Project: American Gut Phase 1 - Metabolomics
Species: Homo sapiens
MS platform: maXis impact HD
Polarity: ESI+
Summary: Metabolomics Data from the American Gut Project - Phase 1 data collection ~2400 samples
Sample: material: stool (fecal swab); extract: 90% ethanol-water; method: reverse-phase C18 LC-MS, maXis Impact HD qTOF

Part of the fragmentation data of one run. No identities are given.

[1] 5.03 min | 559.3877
89.0586 51
133.0857 46
171.1372 999
172.1409 100
541.3587 197
542.3633 70
559.3875 155

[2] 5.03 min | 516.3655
89.0588 53
171.1375 999
172.1414 104
497.3326 153
498.3354 53
514.3582 208

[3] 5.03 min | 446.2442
109.1001 81
148.1184 81
226.0030 92
275.1083 87
319.1324 274
351.2198 123
387.2327 134
441.1270 109
444.3076 98
446.2431 999

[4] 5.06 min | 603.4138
89.0595 65
133.0856 63
171.1372 999
172.1411 101
585.3853 157
586.3918 41
603.4152 130

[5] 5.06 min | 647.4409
89.0592 58
133.0852 100
171.1377 999
172.1411 176
629.4096 93
630.4190 43
647.4415 195

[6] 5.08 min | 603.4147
89.0600 41
133.0851 45
171.1376 999
172.1415 112
585.3867 124
586.3884 42
603.4151 118

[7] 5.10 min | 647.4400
89.0594 60
133.0854 73
171.1377 999
172.1408 119
629.4104 113
647.4401 149

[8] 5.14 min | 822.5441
133.0845 144
171.1381 999
172.1429 126
177.1150 114
805.5267 80
822.5432 544

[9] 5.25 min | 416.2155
119.0849 999
120.0896 119
135.0793 133

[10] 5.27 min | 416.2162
119.0848 999
120.0885 168
135.0800 201

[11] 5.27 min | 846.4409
119.0847 999
129.0513 137
129.0666 97
135.0802 354
147.0621 95
281.1334 163
415.2111 806
416.2173 578
432.2412 350
437.1962 168

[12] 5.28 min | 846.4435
119.0849 888
133.0824 92
135.0788 334
136.0833 96
147.0657 201
343.1385 103
415.2097 999
416.2133 272
432.2350 368
437.1925 173
